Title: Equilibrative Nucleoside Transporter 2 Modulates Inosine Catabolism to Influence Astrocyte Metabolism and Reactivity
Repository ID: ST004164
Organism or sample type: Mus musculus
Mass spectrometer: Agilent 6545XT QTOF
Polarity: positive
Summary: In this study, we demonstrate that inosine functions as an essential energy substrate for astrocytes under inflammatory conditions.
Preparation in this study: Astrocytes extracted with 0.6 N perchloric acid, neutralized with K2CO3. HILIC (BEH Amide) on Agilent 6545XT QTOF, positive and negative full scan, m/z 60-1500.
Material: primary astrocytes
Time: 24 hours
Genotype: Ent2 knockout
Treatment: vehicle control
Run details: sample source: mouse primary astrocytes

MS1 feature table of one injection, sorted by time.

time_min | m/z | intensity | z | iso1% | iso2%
1.35 | 316.284 | 5.6e2 | - | - | -
1.36 | 253.202 | 1.6e3 | - | - | -
1.36 | 201.102 | 1.1e3 | - | - | -
1.36 | 222.113 | 4.5e2 | - | - | -
1.36 | 606.369 | 9.8e2 | - | - | -
1.36 | 247.112 | 4.1e2 | - | - | -
1.36 | 139.050 | 4.1e2 | - | - | -
1.36 | 211.133 | 3.7e2 | - | - | -
1.36 | 165.090 | 3.0e2 | - | - | -
1.36 | 131.070 | 3.0e2 | - | - | -
1.37 | 100.040 | 1.7e3 | - | - | -
1.37 | 628.381 | 8.8e2 | 2 | 61 | -
1.37 | 584.355 | 8.8e2 | 2 | 48 | -
1.37 | 540.329 | 6.1e2 | 2 | 60 | -
1.37 | 562.844 | 4.3e2 | - | - | -
1.37 | 716.433 | 4.2e2 | - | - | -
1.37 | 313.186 | 4.1e2 | - | - | -
1.37 | 176.875 | 3.5e2 | - | - | -
1.38 | 672.407 | 8.0e2 | 2 | 58 | -
1.38 | 650.395 | 7.5e2 | 2 | 80 | -
1.38 | 208.169 | 6.9e2 | - | - | -
1.38 | 146.081 | 6.8e2 | - | - | -
1.38 | 694.420 | 5.4e2 | 2 | 64 | -
1.38 | 269.160 | 5.3e2 | - | - | -
1.38 | 282.146 | 4.8e2 | - | - | -
1.38 | 209.154 | 4.2e2 | - | - | -
1.38 | 163.148 | 4.1e2 | - | - | -
1.38 | 425.361 | 3.7e2 | - | - | -
1.38 | 738.446 | 3.5e2 | - | - | -
1.38 | 447.344 | 3.1e2 | - | - | -
1.39 | 198.185 | 1.6e3 | 1 | 25 | -
1.39 | 227.164 | 8.2e2 | - | - | -
1.39 | 606.869 | 6.3e2 | - | - | -
1.39 | 93.070 | 5.7e2 | - | - | -
1.39 | 616.383 | 5.6e2 | - | - | -
1.39 | 203.139 | 5.5e2 | - | - | -
1.39 | 213.102 | 5.0e2 | - | - | -
1.39 | 646.070 | 4.8e2 | - | - | -
1.39 | 157.085 | 4.7e2 | - | - | -
1.39 | 143.118 | 4.4e2 | - | - | -
1.39 | 631.059 | 4.4e2 | - | - | -
1.39 | 601.708 | 3.9e2 | 3 | 102 | -
1.39 | 59.049 | 3.4e2 | - | - | -
1.39 | 415.211 | 3.4e2 | - | - | -
1.40 | 144.065 | 1.6e3 | - | - | -
1.40 | 206.101 | 1.0e3 | - | - | -
1.40 | 144.012 | 6.2e2 | - | - | -
1.40 | 223.977 | 5.4e2 | - | - | -
1.40 | 161.093 | 5.4e2 | - | - | -
1.40 | 296.043 | 4.1e2 | - | - | -
1.40 | 154.123 | 4.0e2 | - | - | -
1.40 | 136.039 | 3.9e2 | - | - | -
1.40 | 251.981 | 3.1e2 | - | - | -
1.41 | 122.081 | 1.3e3 | - | - | -
1.41 | 572.358 | 2.7e2 | - | - | -
1.41 | 245.186 | 6.3e2 | - | - | -
1.42 | 276.977 | 7.6e2 | - | - | -
1.42 | 115.087 | 3.6e2 | - | - | -
1.42 | 193.122 | 3.0e2 | - | - | -
1.42 | 184.043 | 3.0e2 | - | - | -
1.43 | 74.060 | 1.6e3 | - | - | -
1.43 | 103.086 | 1.3e3 | - | - | -
1.43 | 277.163 | 6.7e2 | - | - | -
1.43 | 203.049 | 3.3e2 | - | - | -
1.44 | 355.040 | 5.3e2 | - | - | -
1.44 | 269.059 | 5.1e2 | - | - | -
1.44 | 421.328 | 4.6e2 | - | - | -
1.44 | 94.065 | 3.1e2 | - | - | -
1.44 | 166.087 | 3.0e2 | - | - | -
1.45 | 288.217 | 1.0e3 | - | - | -
1.45 | 369.260 | 9.8e2 | - | - | -
1.45 | 211.119 | 7.3e2 | - | - | -
1.45 | 225.132 | 6.5e2 | - | - | -
1.45 | 183.102 | 5.6e2 | - | - | -
1.45 | 271.074 | 5.5e2 | - | - | -
1.45 | 208.154 | 4.3e2 | - | - | -
1.45 | 57.034 | 3.2e2 | - | - | -
1.45 | 107.048 | 2.9e2 | - | - | -
1.46 | 327.179 | 3.5e2 | - | - | -
1.46 | 227.128 | 3.4e2 | - | - | -
1.46 | 135.082 | 3.1e2 | - | - | -
1.46 | 283.949 | 1.6e3 | - | - | -
1.46 | 269.197 | 7.4e2 | - | - | -
1.46 | 115.076 | 7.0e2 | - | - | -
1.46 | 257.187 | 5.1e2 | - | - | -
1.46 | 84.974 | 3.7e2 | - | - | -
1.46 | 179.107 | 3.2e2 | - | - | -
1.46 | 226.079 | 2.8e2 | - | - | -
1.47 | 122.071 | 1.6e3 | - | - | -
1.47 | 170.092 | 8.5e2 | - | - | -
1.47 | 383.989 | 6.4e2 | - | - | -
1.47 | 137.097 | 5.1e2 | - | - | -
1.47 | 404.087 | 4.8e2 | - | - | -
1.47 | 391.283 | 3.9e2 | - | - | -
1.47 | 117.110 | 3.5e2 | - | - | -
1.47 | 329.156 | 2.9e2 | - | - | -
1.48 | 86.060 | 1.6e3 | - | - | -
1.48 | 212.165 | 1.2e3 | - | - | -
1.48 | 104.071 | 1.1e3 | - | - | -
1.48 | 113.060 | 7.9e2 | - | - | -
